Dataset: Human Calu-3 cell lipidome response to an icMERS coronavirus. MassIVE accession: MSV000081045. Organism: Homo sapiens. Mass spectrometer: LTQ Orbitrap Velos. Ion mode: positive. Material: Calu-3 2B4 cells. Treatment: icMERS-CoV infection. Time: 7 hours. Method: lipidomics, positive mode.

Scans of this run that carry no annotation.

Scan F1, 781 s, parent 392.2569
Abundant [> 30 %]	374.2833,308.2100,307.2133
Less abundant [10–30 %]	306.2363,290.1808
Low abundance [≤ 10 %]	374.9461,363.2516,309.1634,289.1882,170.1326

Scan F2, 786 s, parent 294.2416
Abundant [> 30 %]	294.2414,277.2169
Less abundant [10–30 %]	259.2063,231.2113,136.0760
Low abundance [≤ 10 %]	276.2325,179.1434,170.1179,156.1022,151.1121

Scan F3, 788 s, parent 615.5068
Abundant [> 30 %]	597.3994,475.5128,318.1987
Less abundant [10–30 %]	599.4771,598.4352,571.2467,556.7809,555.4070,445.5323,320.3404

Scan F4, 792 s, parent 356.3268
Abundant [> 30 %]	338.3762,318.2403
Less abundant [10–30 %]	339.3485,320.2806,313.3226,310.2278,300.2145,296.3194,233.2483,177.0109

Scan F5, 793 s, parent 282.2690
Abundant [> 30 %]	265.2534,265.2425,264.2430,247.2459,247.2293,246.2304,222.2295,114.0904,97.9879,97.1003

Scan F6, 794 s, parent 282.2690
Abundant [> 30 %]	265.2418,264.2339,247.2179
Less abundant [10–30 %]	246.2445
Low abundance [≤ 10 %]	245.2614,198.2109,184.2056,165.1507,142.0861,95.0797

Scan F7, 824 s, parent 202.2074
Abundant [> 30 %]	117.0907,88.0783
Less abundant [10–30 %]	173.2176,160.1481,130.9845,102.0511,89.1256,74.1012
Low abundance [≤ 10 %]	185.1573,81.9937

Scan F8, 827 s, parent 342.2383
Abundant [> 30 %]	324.3261,281.2905
Less abundant [10–30 %]	340.3557,325.2614,306.3104,300.2787,297.3217,282.2513
Low abundance [≤ 10 %]	286.0727,252.1669

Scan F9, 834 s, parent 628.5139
Abundant [> 30 %]	516.4755
Less abundant [10–30 %]	517.5173,489.4713,474.4460
Low abundance [≤ 10 %]	613.6006,611.5532,543.5968,526.4834,515.5402,377.3440

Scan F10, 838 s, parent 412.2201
Abundant [> 30 %]	412.2216,356.1591,355.1513
Less abundant [10–30 %]	313.1533
Low abundance [≤ 10 %]	369.2159,328.1642,298.0811,271.0937,257.0905

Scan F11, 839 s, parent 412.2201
Abundant [> 30 %]	356.1389,355.1425
Less abundant [10–30 %]	369.1804
Low abundance [≤ 10 %]	395.2753,394.3899,313.1209

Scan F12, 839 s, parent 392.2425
Abundant [> 30 %]	392.2455,308.1878,307.1852,306.1817
Low abundance [≤ 10 %]	374.2457,364.2529,363.2466,309.1710

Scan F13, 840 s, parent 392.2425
Abundant [> 30 %]	308.1737,307.2170
Less abundant [10–30 %]	306.2543
Low abundance [≤ 10 %]	374.2720,363.2641,309.1370,290.1624,289.1703,224.0763,223.0825

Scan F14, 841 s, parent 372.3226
Abundant [> 30 %]	316.1654,313.2375,283.2635,196.0400,195.0365
Less abundant [10–30 %]	288.1705,211.2061,144.1015,128.9540,116.9683

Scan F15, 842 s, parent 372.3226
Abundant [> 30 %]	355.2345,354.3663,313.2651,283.2429
Less abundant [10–30 %]	356.1353,312.2941,260.2638,242.1346,147.0478,85.0500

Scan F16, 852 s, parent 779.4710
Abundant [> 30 %]	763.4313,736.4823,722.0905
Less abundant [10–30 %]	772.1110,762.5010,737.4567,695.2506,623.3594,483.2854,391.3164

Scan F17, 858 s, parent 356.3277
Abundant [> 30 %]	338.2742,320.2428
Less abundant [10–30 %]	339.2945,313.2085,300.2449,288.2057,271.2120
Low abundance [≤ 10 %]	327.3195,318.3302,299.1753

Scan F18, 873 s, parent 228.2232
Abundant [> 30 %]	211.1972,161.9726,158.1540,130.1264,125.8984,116.1075,100.1170

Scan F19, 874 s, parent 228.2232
Abundant [> 30 %]	211.1582,210.1351,193.1025
Less abundant [10–30 %]	192.1018
Low abundance [≤ 10 %]	191.1106,158.1464,129.0832,128.0398,111.1298,110.0394

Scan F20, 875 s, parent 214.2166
Abundant [> 30 %]	197.2045,196.2181,179.1452,158.1884,157.1480,114.1296,102.0691,85.0480
Less abundant [10–30 %]	172.0873,135.1760

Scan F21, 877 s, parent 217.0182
Abundant [> 30 %]	199.1157,175.9044,175.1363,173.0900,157.0147,154.9506,148.9501,147.0454,133.0127
Less abundant [10–30 %]	161.0988

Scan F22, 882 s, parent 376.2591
Abundant [> 30 %]	358.3289,320.1534,302.3087,293.2483
Less abundant [10–30 %]	359.2873,319.3525,318.2191
Low abundance [≤ 10 %]	357.4101,294.3097,292.3110

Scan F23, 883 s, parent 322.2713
Abundant [> 30 %]	322.2718
Less abundant [10–30 %]	321.2639,321.2348
Low abundance [≤ 10 %]	322.3652,322.3460,322.1915,322.1417

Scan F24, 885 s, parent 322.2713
Abundant [> 30 %]	305.2979,304.3209
Less abundant [10–30 %]	303.3265,290.2231,264.1357,238.1096,207.2289,198.1707
Low abundance [≤ 10 %]	266.2784,263.2699

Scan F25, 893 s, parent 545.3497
Abundant [> 30 %]	527.3947,184.0418
Less abundant [10–30 %]	528.3005,487.1971,184.9709
Low abundance [≤ 10 %]	509.3356,501.2230,489.3844,460.1964,124.9305

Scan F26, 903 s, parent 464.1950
Abundant [> 30 %]	408.1053,407.1029,275.0082
Less abundant [10–30 %]	391.1104,352.0415,351.0417,270.2441,164.9208
Low abundance [≤ 10 %]	405.2914,359.2368

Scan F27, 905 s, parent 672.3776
Abundant [> 30 %]	391.1073,335.0447,161.0366
Less abundant [10–30 %]	447.1700,179.0471
Low abundance [≤ 10 %]	636.3437,490.9247,422.0950,259.0130,241.0652

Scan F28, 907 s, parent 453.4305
Abundant [> 30 %]	312.2616,128.9539
Less abundant [10–30 %]	375.3905,321.2416,303.0870,259.0666,223.1214,150.8363,104.9917
Low abundance [≤ 10 %]	172.1460

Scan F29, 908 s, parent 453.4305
Abundant [> 30 %]	435.2942,228.1590,227.1726,226.1683
Less abundant [10–30 %]	312.2503
Low abundance [≤ 10 %]	436.3238,395.3566,393.2853,210.0852,192.0775

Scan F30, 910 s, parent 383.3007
Abundant [> 30 %]	365.2502,325.2984,313.1939,309.2657,295.2468,261.0893,251.1394
Less abundant [10–30 %]	327.1416,324.2668,323.2603

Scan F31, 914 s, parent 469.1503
Abundant [> 30 %]	451.4785,450.4254
Less abundant [10–30 %]	452.4728,395.3706,269.1869,184.1108
Low abundance [≤ 10 %]	411.3347,409.3578,397.3867,181.1071

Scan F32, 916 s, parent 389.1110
Abundant [> 30 %]	333.1370,304.1580,269.2483,255.2328,182.8235,170.8919,142.0292,128.9536,109.1012,95.0858

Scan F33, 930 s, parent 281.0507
Abundant [> 30 %]	263.2699,245.2412
Less abundant [10–30 %]	264.2395
Low abundance [≤ 10 %]	262.3045,179.1548,165.1272,156.1585,149.1196,137.1306,123.0505

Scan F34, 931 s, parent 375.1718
Abundant [> 30 %]	375.1729,319.1098
Less abundant [10–30 %]	291.1948,263.0473
Low abundance [≤ 10 %]	274.1681

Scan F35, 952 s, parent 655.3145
Abundant [> 30 %]	655.3178,599.2551,543.1925,369.1838
Less abundant [10–30 %]	487.1299,313.1210
Low abundance [≤ 10 %]	283.1102,231.0789,227.0477,181.0267

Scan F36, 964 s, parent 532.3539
Abundant [> 30 %]	487.2807
Less abundant [10–30 %]	431.2428
Low abundance [≤ 10 %]	375.1536

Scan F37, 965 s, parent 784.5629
Abundant [> 30 %]	431.2348,375.1728
Less abundant [10–30 %]	566.3976,337.1205,299.1415,298.2746,281.2474,280.2641,263.2374,245.2271

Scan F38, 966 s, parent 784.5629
Abundant [> 30 %]	766.5352,487.2720,298.2088
Less abundant [10–30 %]	765.6400,728.4961,280.1950
Low abundance [≤ 10 %]	431.1565,281.2151,263.1469,245.1711

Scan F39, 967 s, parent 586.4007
Abundant [> 30 %]	526.3093,487.2899
Less abundant [10–30 %]	569.3960,568.5378,567.8540,545.2706,531.2328,530.2882,525.2021,431.3877

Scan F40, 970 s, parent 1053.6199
Abundant [> 30 %]	546.4435,531.2875
Less abundant [10–30 %]	1036.8851,1035.9980,995.7986,993.5736,925.5908,567.2887,509.3740,485.3403

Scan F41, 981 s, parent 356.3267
Abundant [> 30 %]	320.2565
Low abundance [≤ 10 %]	334.7772,286.0098,285.0108,267.9997,160.8275

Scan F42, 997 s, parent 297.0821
Abundant [> 30 %]	281.0411
Less abundant [10–30 %]	279.2189
Low abundance [≤ 10 %]	281.7281,280.2515,278.3193,261.2486,219.0715,181.1554,151.1625,137.1423

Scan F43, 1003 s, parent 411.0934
Abundant [> 30 %]	393.3186,392.3004
Less abundant [10–30 %]	394.3918,375.3318,354.3016,299.3337,256.2593,217.0462
Low abundance [≤ 10 %]	351.2906,289.2903

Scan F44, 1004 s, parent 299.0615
Abundant [> 30 %]	281.2837,280.3011,263.2490
Less abundant [10–30 %]	282.2802,264.2562,245.2727
Low abundance [≤ 10 %]	246.2191,197.2547,179.1377,97.0711

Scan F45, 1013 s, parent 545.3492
Abundant [> 30 %]	184.0737
Less abundant [10–30 %]	459.3318,206.1158,185.0766,104.1070
Low abundance [≤ 10 %]	461.1058,290.2001,285.1402,237.2081,128.9545

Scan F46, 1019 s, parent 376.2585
Abundant [> 30 %]	359.3991,358.3573,320.2079,293.2704
Less abundant [10–30 %]	319.2078,316.3038,302.2596,294.2109,275.2084,209.1808

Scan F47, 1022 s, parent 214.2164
Abundant [> 30 %]	197.1947,179.1345,157.9894,157.0539,128.0991,114.0409
Less abundant [10–30 %]	186.1157,178.0771,139.0604,137.0385

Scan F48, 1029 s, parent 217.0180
Abundant [> 30 %]	199.0252,189.0923,175.1248,173.0610,161.0484,157.0182,147.0093,135.1560,133.0348,121.0650

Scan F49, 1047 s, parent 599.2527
Abundant [> 30 %]	599.2541,543.1918,313.1204
Less abundant [10–30 %]	487.1266,369.1824
Low abundance [≤ 10 %]	283.1099,273.1813,184.0731,181.0266,128.9535

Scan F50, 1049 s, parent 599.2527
Abundant [> 30 %]	543.2546
Less abundant [10–30 %]	581.5135,487.2941
Low abundance [≤ 10 %]	590.8567,582.5054,539.3032,515.3275,514.2480,369.2573,273.1999

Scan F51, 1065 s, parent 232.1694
Abundant [> 30 %]	214.1277,175.1436
Less abundant [10–30 %]	205.0905,174.2109,146.9276,144.1154,130.0411,110.0952,109.0034
Low abundance [≤ 10 %]	135.0911

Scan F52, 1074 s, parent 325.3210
Abundant [> 30 %]	308.2663,307.2005
Less abundant [10–30 %]	289.2007,284.2940,268.3044,253.1679,235.1853
Low abundance [≤ 10 %]	279.2261,267.2011,265.1379

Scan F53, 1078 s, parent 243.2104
Abundant [> 30 %]	215.1278,201.1200,187.0965,173.0592,161.0774,159.0544,145.0132
Less abundant [10–30 %]	225.2428,175.1645,147.0277

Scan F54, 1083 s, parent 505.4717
Abundant [> 30 %]	364.2934
Less abundant [10–30 %]	376.1744,363.2906
Low abundance [≤ 10 %]	489.9395,469.3206,432.2399,375.1737,309.7326,128.9538,95.0857

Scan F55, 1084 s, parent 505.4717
Abundant [> 30 %]	488.3600,487.3959,364.3108,278.3090
Less abundant [10–30 %]	261.2253,243.1246
Low abundance [≤ 10 %]	489.3810,447.3304,445.4355,228.1688

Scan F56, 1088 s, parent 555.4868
Abundant [> 30 %]	328.1557,278.2365
Less abundant [10–30 %]	538.4046,537.3314,495.3956,329.0996,327.2580,261.1890
Low abundance [≤ 10 %]	497.4377,243.2501

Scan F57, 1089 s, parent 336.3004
Abundant [> 30 %]	318.3112
Less abundant [10–30 %]	301.3327,300.2847,281.2603,280.2669,278.2294,276.2987,262.2939,220.1200
Low abundance [≤ 10 %]	166.2137

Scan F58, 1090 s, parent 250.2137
Abundant [> 30 %]	250.2164,241.9881,223.9768
Less abundant [10–30 %]	190.7758,142.8791,118.0158,114.9597

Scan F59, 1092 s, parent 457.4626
Abundant [> 30 %]	230.2135,229.2324,228.2296
Low abundance [≤ 10 %]	439.2919,398.4245,397.3035,231.0067

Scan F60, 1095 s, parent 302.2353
Abundant [> 30 %]	284.2950,278.9864,275.1773,218.1275,193.7665,97.8549
Less abundant [10–30 %]	110.0051

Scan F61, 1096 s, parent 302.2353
Abundant [> 30 %]	285.2315,284.2444,267.3325
Less abundant [10–30 %]	246.2672,218.1342,150.0385
Low abundance [≤ 10 %]	285.8650,275.2255,266.1644,187.0905

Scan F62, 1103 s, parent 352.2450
Abundant [> 30 %]	335.3270,334.3749,306.2722,292.2781,210.2037,194.1660,165.0295
Less abundant [10–30 %]	240.2563,193.1652,192.1767

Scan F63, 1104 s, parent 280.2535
Abundant [> 30 %]	263.2138,262.2355,245.2091
Less abundant [10–30 %]	244.2218
Low abundance [≤ 10 %]	261.2190,178.1151,165.0907,164.0516,163.0934,124.0572

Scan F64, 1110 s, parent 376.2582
Abundant [> 30 %]	359.2829,358.2847,320.2620,316.2028,302.2343,293.3082
Less abundant [10–30 %]	335.2019,264.1201,248.1896,222.1891

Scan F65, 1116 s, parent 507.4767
Abundant [> 30 %]	490.4667,489.4418
Less abundant [10–30 %]	471.4710,449.2538,448.3183,447.4728,425.4868,422.2653,421.3386,419.4083

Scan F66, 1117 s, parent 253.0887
Abundant [> 30 %]	236.1717,235.1878,217.1502
Less abundant [10–30 %]	218.1555
Low abundance [≤ 10 %]	207.1469,195.0044,193.0645,151.1174,137.1711,123.0030

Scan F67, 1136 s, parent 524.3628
Abundant [> 30 %]	185.0772,184.0736
Less abundant [10–30 %]	186.0779
Low abundance [≤ 10 %]	524.3596,506.3505,440.2900,274.1834,273.1806,105.1104,104.1070

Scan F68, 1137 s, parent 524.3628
Abundant [> 30 %]	506.4155,185.0179,184.0068
Less abundant [10–30 %]	186.0024
Low abundance [≤ 10 %]	507.5036,505.4095,504.5208,339.3874,274.2426,273.1870

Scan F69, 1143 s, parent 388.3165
Abundant [> 30 %]	388.3198
Less abundant [10–30 %]	300.2296,133.0860
Low abundance [≤ 10 %]	374.8644,328.2381,298.9870,275.1977,246.0975,129.9334,111.9222

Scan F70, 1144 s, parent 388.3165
Abundant [> 30 %]	371.2640,370.3271
Less abundant [10–30 %]	374.3891,346.3082,328.2354,315.3555,272.0465,235.1543
Low abundance [≤ 10 %]	314.3625,259.2269

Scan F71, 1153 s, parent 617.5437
Abundant [> 30 %]	505.4425,504.4339,503.4434
Less abundant [10–30 %]	477.4338,476.4127,462.4307
Low abundance [≤ 10 %]	502.4259,478.4078,463.4671,461.4247

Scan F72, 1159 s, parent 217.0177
Abundant [> 30 %]	199.0959,173.1256,161.0630,157.0822,155.0334
Less abundant [10–30 %]	176.0333,175.0894,158.1773,147.0161,133.0284

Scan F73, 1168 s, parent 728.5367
Abundant [> 30 %]	475.3022,419.2799
Less abundant [10–30 %]	363.2177
Low abundance [≤ 10 %]	475.9490,254.2607

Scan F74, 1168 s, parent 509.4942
Abundant [> 30 %]	255.2513,254.2474,184.0737
Less abundant [10–30 %]	373.0115,366.2649,342.1678,294.2258,272.1549,212.8373,199.2485

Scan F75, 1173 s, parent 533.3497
Abundant [> 30 %]	516.4615,515.4470,477.2537,473.4520
Less abundant [10–30 %]	524.8525,497.4702,475.2965,474.3644,407.4118,280.1950

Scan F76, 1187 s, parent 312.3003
Abundant [> 30 %]	294.2865,284.2945
Less abundant [10–30 %]	295.3293,263.3173,152.1700
Low abundance [≤ 10 %]	281.2861,270.2829,267.2740,245.2826,151.1606

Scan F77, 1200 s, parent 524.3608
Abundant [> 30 %]	506.4209,463.2625
Less abundant [10–30 %]	183.9718
Low abundance [≤ 10 %]	507.4115,505.4508,504.3685,464.3643,339.3023,186.0073,185.0045

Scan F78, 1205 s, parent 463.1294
Abundant [> 30 %]	444.2879,403.3204,309.2950,308.2960,290.2856,155.0107
Less abundant [10–30 %]	446.3521,437.9797,405.3384,318.2427

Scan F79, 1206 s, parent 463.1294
Abundant [> 30 %]	445.4046,444.3865,419.2562
Less abundant [10–30 %]	446.2892,420.4128,403.4227
Low abundance [≤ 10 %]	391.2325,389.3379,361.2737,255.1899

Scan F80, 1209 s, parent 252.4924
Abundant [> 30 %]	235.1955,217.2074
Less abundant [10–30 %]	234.2143,195.0502
Low abundance [≤ 10 %]	211.1076,192.9686,151.1377,149.0917,138.1774,123.0492

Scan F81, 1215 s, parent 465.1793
Abundant [> 30 %]	409.0848,258.9440
Less abundant [10–30 %]	212.9589
Low abundance [≤ 10 %]	448.2193,447.3718,446.3393,433.2437,405.2802,387.2328,146.9773

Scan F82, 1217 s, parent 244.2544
Abundant [> 30 %]	115.9817,103.0226,102.1152,89.0106,88.1017
Less abundant [10–30 %]	224.2421,206.2236,173.1632,159.1967,117.0711

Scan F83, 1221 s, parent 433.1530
Abundant [> 30 %]	377.0477,335.1701,279.0551
Less abundant [10–30 %]	321.0093,271.1564,215.0587
Low abundance [≤ 10 %]	416.2950,415.3035,244.9441,222.9837

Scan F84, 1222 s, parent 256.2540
Abundant [> 30 %]	239.2193,238.2247,220.2173
Less abundant [10–30 %]	221.1971
Low abundance [≤ 10 %]	237.2959,219.2764,185.1846,164.1637,157.1876,150.1045

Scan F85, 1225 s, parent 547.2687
Abundant [> 30 %]	530.5292,529.4915,491.2350
Less abundant [10–30 %]	528.4921,511.5287,490.3945,489.4528,487.4399,220.9182,164.8611

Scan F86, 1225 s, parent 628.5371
Abundant [> 30 %]	628.5390,583.5179
Less abundant [10–30 %]	460.4128
Low abundance [≤ 10 %]	598.5422,541.4830,486.4266,473.3846,133.0862

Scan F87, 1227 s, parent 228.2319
Abundant [> 30 %]	211.2372,210.2198,193.1538,102.0697,88.1145
Less abundant [10–30 %]	192.2223,174.8879,167.9563,116.1141,59.9517

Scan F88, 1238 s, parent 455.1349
Abundant [> 30 %]	446.9564,437.3839
Less abundant [10–30 %]	438.4316,436.5135,419.4119,395.3785,375.3223,373.2802,370.1997,348.8819

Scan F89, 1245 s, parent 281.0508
Abundant [> 30 %]	263.2756,245.2356
Less abundant [10–30 %]	264.2525,246.2341
Low abundance [≤ 10 %]	184.1501,179.1682,170.1739,165.1802,156.0021,142.0880

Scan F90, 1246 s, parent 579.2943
Abundant [> 30 %]	184.0736
Less abundant [10–30 %]	465.2333,259.0141
Low abundance [≤ 10 %]	497.0705,436.2947,213.0522,171.8165,164.9246,128.9541,100.1113

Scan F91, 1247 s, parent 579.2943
Abundant [> 30 %]	561.4977,560.5414,523.3083,521.2979,465.1916
Less abundant [10–30 %]	520.6370,519.5917,407.3451,338.1515,184.0988

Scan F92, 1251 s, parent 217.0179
Abundant [> 30 %]	198.8939,172.9986,157.0454,133.1400
Less abundant [10–30 %]	161.1875,158.0191,155.0717,114.9539,114.0499,111.0146

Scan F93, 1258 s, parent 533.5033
Abundant [> 30 %]	280.2046,254.1857
Less abundant [10–30 %]	263.1710,245.1571
Low abundance [≤ 10 %]	516.4427,515.4611,474.2979,473.3919,237.2028,219.2094

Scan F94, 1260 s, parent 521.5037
Abundant [> 30 %]	280.2609
Less abundant [10–30 %]	263.2284,242.2033
Low abundance [≤ 10 %]	504.4074,503.4476,463.3579,462.3687,461.4014,349.3904,245.1680

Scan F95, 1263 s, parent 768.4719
Abundant [> 30 %]	751.6541,750.6724,712.6136,709.6542,708.1146,684.4276,627.7646,489.3156,488.5455,433.2746

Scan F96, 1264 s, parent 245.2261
Abundant [> 30 %]	189.1012,175.0841,163.1053,161.0570,149.0583,147.0639,133.0232,121.0190
Less abundant [10–30 %]	203.2407,135.0325

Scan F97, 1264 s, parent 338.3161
Abundant [> 30 %]	321.3908,320.2963,296.3633,282.3095,212.2184
Less abundant [10–30 %]	280.2491,240.1483,234.1436,226.0141,198.1099

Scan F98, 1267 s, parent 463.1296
Abundant [> 30 %]	419.2455
Less abundant [10–30 %]	420.2512,405.3373,257.0347
Low abundance [≤ 10 %]	342.1780,325.8477,176.9919,165.1579,137.0948,93.0702

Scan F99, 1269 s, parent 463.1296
Abundant [> 30 %]	445.3783,444.3395,419.2804,401.3601
Less abundant [10–30 %]	446.2157,420.3337,405.4042,403.3327,402.3485,257.0421

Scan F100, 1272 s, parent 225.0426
Abundant [> 30 %]	207.0913,189.0870
Less abundant [10–30 %]	208.1154,190.1238
Low abundance [≤ 10 %]	209.0415,165.1704,161.0620,127.9759,123.1116,109.1143
